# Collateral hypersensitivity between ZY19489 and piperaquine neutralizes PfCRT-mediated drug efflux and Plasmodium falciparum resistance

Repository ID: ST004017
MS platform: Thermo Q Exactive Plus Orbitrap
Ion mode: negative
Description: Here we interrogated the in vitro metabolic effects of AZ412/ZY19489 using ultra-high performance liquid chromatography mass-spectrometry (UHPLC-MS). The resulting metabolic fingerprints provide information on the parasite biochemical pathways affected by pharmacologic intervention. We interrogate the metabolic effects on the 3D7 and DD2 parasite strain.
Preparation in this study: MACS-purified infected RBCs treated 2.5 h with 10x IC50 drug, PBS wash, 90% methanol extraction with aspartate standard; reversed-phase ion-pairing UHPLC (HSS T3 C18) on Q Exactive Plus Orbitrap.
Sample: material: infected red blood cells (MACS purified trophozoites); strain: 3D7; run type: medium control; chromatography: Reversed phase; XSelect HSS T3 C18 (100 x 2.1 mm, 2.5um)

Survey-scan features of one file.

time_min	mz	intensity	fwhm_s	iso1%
19.46	316.250	4.1e5	5	18
19.46	293.188	2.5e5	6	16
19.46	303.230	2.2e5	5	-
19.46	333.219	1.9e5	5	-
19.46	391.238	1.4e5	6	-
19.46	292.206	1.3e5	5	-
19.46	415.282	1.1e5	43	-
19.46	276.197	9.0e4	7	-
19.46	256.229	8.9e4	5	-
19.46	329.165	6.3e4	4	-
19.46	293.224	6.0e4	12	-
19.47	350.235	6.9e5	6	23
19.47	302.234	1.3e5	7	-
19.47	279.172	6.7e4	5	-
19.48	395.329	2.0e5	6	25
19.48	317.224	1.1e5	6	-
19.48	351.207	9.9e4	23	-
19.48	369.313	6.6e4	5	-
19.48	361.209	6.0e4	3	-
19.48	328.177	5.8e4	5	-
19.49	264.197	6.7e5	7	18
19.49	360.240	5.9e5	7	20
19.49	364.214	2.4e5	8	-
19.49	363.230	2.2e5	7	21
19.49	320.209	1.1e5	6	-
19.49	379.225	8.7e4	7	-
19.49	411.251	8.0e4	37	-
19.49	330.208	7.7e4	6	-
19.49	415.238	6.6e4	12	-
19.49	267.208	5.8e4	3	-
19.50	301.206	4.4e5	6	18
19.50	325.251	3.7e5	5	-
19.50	288.219	2.7e5	5	-
19.50	480.345	2.5e5	7	28
19.50	250.145	2.3e5	6	-
19.50	306.208	2.1e5	5	-
19.50	308.188	1.8e5	11	-
19.50	324.196	1.5e5	5	-
19.50	484.413	1.2e5	8	-
19.50	350.282	1.2e5	7	-
19.50	268.156	1.2e5	7	-
19.50	382.225	1.0e5	50	-
19.50	377.222	8.6e4	18	-
19.50	441.298	6.2e4	8	-
19.50	483.381	6.2e4	5	-
19.50	419.269	6.1e4	8	-
19.51	281.224	4.6e5	10	17
19.51	317.201	2.6e5	7	-
19.51	322.186	1.6e5	4	-
19.51	523.413	9.2e4	12	-
19.51	526.496	8.4e4	5	-
19.51	321.190	8.0e4	3	-
19.51	338.193	6.8e4	9	-
19.51	309.172	6.7e4	4	-
19.51	482.397	6.5e4	3	-
19.52	356.201	3.1e5	6	24
19.52	346.261	1.5e5	5	-
19.52	294.219	1.3e5	5	-
19.52	319.198	9.3e4	7	-
19.52	593.528	9.2e4	6	-
19.52	349.214	8.5e4	5	-
19.53	336.196	2.8e5	9	-
19.53	592.543	2.2e5	3	33
19.53	543.475	1.3e5	3	-
19.53	384.266	1.3e5	6	-
19.53	608.538	9.3e4	3	-
19.53	650.548	7.5e4	6	-
19.53	610.554	7.0e4	5	-
19.53	637.455	6.4e4	3	-
19.54	408.310	3.0e5	6	22
19.54	432.332	1.9e5	6	-
19.54	609.523	1.7e5	5	32
19.54	647.538	1.6e5	4	48
19.54	402.340	9.9e4	5	-
19.54	607.507	9.6e4	3	-
19.54	431.335	8.9e4	5	-
19.54	554.491	8.6e4	2	-
19.54	633.497	7.9e4	3	-
19.54	648.461	7.1e4	4	-
19.54	675.604	6.9e4	3	-
19.55	650.477	2.4e5	5	38
19.55	501.277	1.9e5	6	-
19.55	430.256	1.6e5	6	-
19.55	723.566	1.5e5	4	34
19.55	666.471	1.5e5	6	39
19.55	668.487	1.4e5	4	-
19.55	716.557	1.4e5	4	-
19.55	386.328	1.3e5	6	-
19.55	688.492	1.2e5	5	44
19.55	544.288	1.2e5	6	-
19.55	565.207	1.2e5	5	-
19.55	663.471	1.1e5	4	-
19.55	716.535	1.1e5	3	-
19.55	625.518	9.8e4	5	-
19.55	545.284	9.8e4	6	-
19.55	690.508	9.5e4	5	-
19.55	553.460	7.4e4	4	-
19.55	331.261	7.3e4	5	-
19.55	611.539	7.2e4	3	-
19.55	335.229	6.9e4	5	-
19.55	649.555	6.5e4	2	-
19.55	719.534	6.4e4	3	-
19.55	555.475	6.3e4	5	-
19.55	718.503	6.0e4	4	-
19.56	357.277	4.8e5	6	17
19.56	425.220	2.8e5	6	19
19.56	467.186	2.4e5	5	-
19.56	543.225	2.1e5	5	-
19.56	471.293	1.9e5	5	-
19.56	463.249	1.8e5	5	-
19.56	757.511	1.8e5	4	50
19.56	500.281	1.5e5	6	-
19.56	576.403	1.5e5	5	-
19.56	604.447	9.0e4	5	-
19.56	721.551	8.8e4	4	-
19.56	694.576	8.6e4	3	-
19.56	429.278	8.0e4	5	-
19.56	356.318	7.9e4	4	-
19.56	465.238	7.0e4	3	-
19.56	594.413	6.2e4	5	-
19.56	681.519	6.1e4	3	-
19.57	320.224	5.4e5	7	26
19.57	730.503	5.3e5	5	48
19.57	295.240	4.7e5	6	17
19.57	662.586	4.4e5	5	46
19.57	716.487	4.0e5	4	40
19.57	449.264	3.2e5	6	22
19.57	344.224	3.0e5	8	23
19.57	667.503	2.9e5	5	35
19.57	333.232	2.0e5	6	-
19.57	652.493	1.5e5	5	-
19.57	470.397	1.4e5	11	-
19.57	441.407	1.1e5	6	-
19.57	634.482	1.1e5	6	-
19.57	665.524	9.4e4	3	-
19.57	583.507	8.3e4	3	-
19.57	624.461	8.2e4	5	-
19.57	507.256	7.6e4	3	-
19.57	692.487	6.2e4	2	-
19.57	487.301	5.8e4	3	-
19.58	384.196	6.9e5	6	19
19.58	398.211	6.9e5	6	24
19.58	703.540	3.2e5	5	48
19.58	338.235	2.3e5	41	22
19.58	336.291	1.3e5	6	-
19.58	331.216	1.3e5	7	-
19.58	410.340	1.2e5	6	-
19.58	568.434	8.2e4	7	-
19.59	324.219	7.1e5	6	20
19.59	292.169	6.7e4	5	-
19.59	429.334	6.2e4	7	-
19.59	359.220	6.1e4	10	-
19.60	636.461	2.3e5	4	32
19.60	260.187	1.6e5	6	-
19.61	263.129	3.9e5	7	18
19.61	263.213	3.2e5	5	17
19.61	358.225	2.2e5	77	-
19.61	595.507	1.2e5	5	-
19.61	301.250	1.1e5	7	-
19.61	304.193	8.1e4	58	-
19.61	352.262	5.9e4	3	-
19.61	392.318	5.8e4	9	-
19.62	453.371	4.1e5	6	27
19.62	359.212	3.6e5	6	24
19.62	323.235	3.1e5	6	19
19.62	348.219	3.0e5	10	20
19.62	304.169	3.0e5	6	14
19.62	604.471	2.3e5	4	39
19.62	395.256	1.7e5	28	-
19.62	429.326	1.4e5	6	-
19.62	636.534	1.2e5	5	-
19.62	495.345	8.5e4	4	-
19.62	356.264	6.2e4	10	-
19.62	430.301	5.8e4	14	-
19.62	374.217	4.4e5	5	-
19.62	537.392	2.7e5	4	38
19.62	373.220	1.9e5	4	-
19.62	350.196	1.9e5	5	-
19.62	265.193	1.8e5	7	-
19.62	364.181	1.1e5	5	-
19.62	536.371	1.0e5	4	-
19.62	326.151	9.6e4	5	-
19.62	393.350	9.2e4	5	-
19.62	608.429	7.7e4	5	-
19.62	592.434	6.7e4	4	-
19.62	405.259	5.9e4	5	-
19.63	578.419	5.1e5	4	32
19.63	355.225	3.8e5	6	24
19.63	280.180	2.7e5	5	-
19.63	355.298	1.7e5	10	-
19.63	551.408	8.3e4	5	-
19.63	374.267	7.0e4	5	-
19.64	294.208	2.5e5	13	-
19.64	279.161	1.2e5	6	-
19.64	332.245	1.2e5	5	-
19.64	257.176	8.7e4	5	-
19.64	325.203	7.9e4	12	-
19.64	431.293	6.5e4	7	-
19.65	286.203	2.3e5	12	-
19.65	603.439	1.7e5	4	-
19.65	424.392	9.9e4	13	-
19.65	368.292	6.7e4	5	-
19.65	404.246	5.8e4	4	-
19.66	391.274	7.0e5	8	22
19.66	349.250	5.8e5	8	22
19.66	415.319	5.5e5	15	23
19.66	385.228	3.6e5	8	-
19.66	300.238	2.8e5	19	-
19.66	293.188	2.0e5	6	-
19.66	316.229	1.4e5	6	-
19.66	387.225	1.3e5	7	-
19.66	250.153	8.4e4	4	-
19.66	321.214	6.9e4	7	-
19.66	333.178	6.4e4	9	-
19.67	332.224	2.8e5	7	20
19.67	494.397	1.4e5	5	-
19.67	452.387	1.3e5	15	-
19.67	440.265	1.0e5	6	-
19.67	526.496	1.0e5	6	-
19.67	363.207	6.2e4	14	-
19.67	561.392	6.1e4	5	-
19.67	388.234	6.0e4	6	-
19.67	437.267	5.9e4	58	-
19.68	371.256	3.6e5	9	25
19.68	386.212	2.5e5	8	22
19.68	347.211	1.9e5	10	-
19.68	396.240	1.3e5	36	-
19.68	372.196	8.6e4	16	-
19.68	333.123	5.9e4	2	-
19.69	392.209	1.7e5	5	-
19.69	256.229	1.6e5	9	-
19.69	318.229	1.5e5	8	-
19.69	386.230	7.2e4	8	-
19.69	444.309	6.1e4	7	-
19.69	377.240	6.0e4	10	-
19.70	455.387	3.5e5	17	-
19.70	364.250	2.9e5	9	24
19.70	457.402	2.3e5	7	28
19.70	361.227	2.2e5	10	-
19.70	292.206	2.1e5	5	-
19.70	336.219	2.1e5	33	22
19.70	305.209	1.8e5	5	-
19.70	331.180	1.8e5	10	-
19.70	365.222	1.8e5	5	-
19.70	285.127	1.5e5	5	-
19.70	433.357	1.4e5	6	-
19.70	386.256	1.4e5	19	-
19.70	413.267	1.3e5	33	-
19.70	294.219	9.0e4	5	-
19.70	404.228	8.9e4	10	-
19.70	354.240	8.8e4	5	-
19.70	416.303	7.4e4	3	-
19.70	293.224	7.3e4	7	-
19.70	309.256	7.2e4	4	-
19.70	415.355	6.0e4	6	-
19.70	281.164	5.9e4	2	-
19.70	392.259	5.8e4	11	-
19.71	292.193	5.2e5	6	20
19.71	328.169	2.0e5	5	-
19.71	526.460	1.3e5	18	-
19.71	425.267	1.1e5	45	-
19.71	452.339	9.0e4	14	-
19.71	401.222	8.6e4	61	-
19.71	435.271	7.5e4	3	-
19.71	374.235	7.2e4	7	-
19.71	523.340	7.0e4	3	-
19.71	418.262	6.8e4	6	-
19.71	330.167	6.5e4	3	-
19.71	363.224	6.5e4	8	-
19.71	394.217	6.4e4	3	-
19.72	316.169	5.2e5	6	16
19.72	431.342	3.1e5	15	25
19.72	323.271	1.0e5	6	-
19.72	428.266	7.7e4	32	-
19.72	376.214	6.2e4	49	-
19.73	275.187	4.1e5	6	18
19.73	419.233	1.3e5	10	-
19.73	307.204	9.9e4	7	-
19.73	420.324	7.0e4	5	-
19.73	426.343	6.8e4	7	-
19.73	276.197	6.4e4	15	-
19.73	338.173	6.1e4	3	-
19.73	431.222	5.9e4	2	-
19.74	384.240	2.5e5	6	22
19.74	473.219	1.9e5	5	-
19.74	407.269	1.7e5	23	-
19.74	395.245	1.5e5	5	-
19.74	360.196	1.1e5	7	-
19.74	456.390	1.1e5	17	-
19.74	456.301	9.0e4	8	-
19.74	431.314	8.9e4	20	-
19.74	362.212	8.4e4	21	-
19.74	379.225	7.1e4	13	-
19.74	380.293	6.0e4	9	-
19.75	251.153	4.5e5	5	15
19.75	296.224	1.5e5	7	-
19.75	438.287	1.3e5	10	-
19.75	406.261	7.7e4	19	-
19.75	362.246	7.6e4	6	-
19.75	326.295	6.8e4	5	-
19.75	457.366	5.9e4	11	-
19.76	447.337	9.8e4	9	-
19.76	349.143	8.4e4	5	-
19.76	350.282	7.6e4	5	-
19.76	542.480	6.9e4	3	-
19.76	288.219	5.9e4	3	-
19.77	609.523	3.9e5	4	39
19.77	607.507	1.4e5	5	-
19.77	662.586	8.9e4	5	-
19.77	308.182	6.3e4	8	-
19.77	285.227	6.2e4	5	-
19.77	509.361	6.0e4	6	-
19.78	330.229	4.7e5	16	18
19.78	432.332	4.1e5	5	21
19.78	621.523	4.1e5	4	38
19.78	362.284	3.4e5	7	-
19.78	445.321	2.7e5	9	31
19.78	373.227	2.6e5	7	20
19.78	291.161	2.5e5	6	-
19.78	290.177	2.3e5	11	-
19.78	358.217	1.9e5	20	26
19.78	304.169	1.9e5	6	-
19.78	306.185	1.9e5	10	-
19.78	431.335	1.7e5	6	-
19.78	384.266	1.5e5	6	-
19.78	345.232	1.1e5	13	-
19.78	364.281	9.3e4	5	-
19.78	597.523	8.7e4	4	-
19.78	385.180	8.5e4	4	-
19.78	373.264	8.3e4	10	-
19.78	356.318	7.3e4	13	-
19.78	611.540	7.2e4	4	-
19.78	306.167	6.5e4	3	-
19.78	680.597	6.4e4	3	-
19.78	250.201	6.1e4	2	-
19.78	636.533	6.0e4	2	-
19.79	422.296	5.9e5	6	21
19.79	277.145	4.5e5	5	18
19.79	408.311	3.3e5	6	20
19.79	653.622	2.6e5	4	42
19.79	350.175	1.8e5	7	-
19.79	543.364	1.3e5	5	-
19.79	411.243	1.1e5	6	-
19.79	595.507	9.3e4	4	-
19.79	626.550	8.3e4	4	-
19.79	402.342	7.1e4	9	-
19.80	403.274	5.3e5	6	21
19.80	265.182	2.2e5	5	-
19.80	372.276	1.5e5	5	-
19.80	515.369	1.2e5	8	-
19.81	351.224	2.2e5	5	-
19.81	321.196	1.6e5	10	-
19.81	329.209	7.3e4	5	-
19.81	428.322	6.6e4	3	-
19.81	542.368	6.6e4	3	-
19.81	311.187	6.0e4	3	-
19.81	514.372	5.9e4	6	-
19.81	463.283	5.9e4	16	-
19.82	349.227	6.9e5	6	-
19.82	439.355	3.3e5	10	29
19.82	487.302	2.3e5	5	27
19.82	377.246	7.5e4	68	-
19.82	320.187	6.1e4	56	-
19.82	351.207	6.0e4	5	-
19.83	421.272	3.8e5	7	22
19.83	346.203	1.8e5	6	-
19.83	263.213	1.8e5	5	-
19.83	328.250	1.6e5	6	-
19.83	290.190	1.4e5	5	-
19.83	486.305	1.3e5	5	-
19.84	412.272	3.2e5	8	26
19.84	314.235	2.0e5	6	-
19.84	342.266	1.0e5	6	-
19.84	388.209	7.0e4	8	-
19.84	400.319	6.8e4	5	-
19.84	375.251	6.0e4	5	-
19.85	410.256	2.1e5	45	-
19.85	471.362	1.4e5	5	-
19.85	394.308	9.0e4	6	-
19.86	281.224	3.9e5	5	16
19.86	313.251	3.9e5	8	19
19.86	390.267	1.9e5	6	-
19.86	429.254	1.5e5	6	-
19.86	523.413	1.5e5	11	27
19.86	321.214	7.4e4	5	-
19.86	413.259	6.5e4	12	-
19.87	256.193	4.1e5	5	15
19.87	365.282	2.1e5	7	-
19.87	426.324	1.3e5	5	-
19.87	426.307	9.0e4	9	-
19.87	390.224	6.5e4	18	-
19.87	454.302	5.9e4	3	-
19.87	401.259	6.4e5	6	21
19.87	279.245	4.4e5	5	20
19.87	512.408	3.5e5	4	29
19.87	479.387	2.8e5	6	28
19.87	514.424	1.5e5	4	-
19.87	421.249	1.1e5	14	-
19.87	485.397	1.0e5	4	-
19.87	557.491	1.0e5	5	-
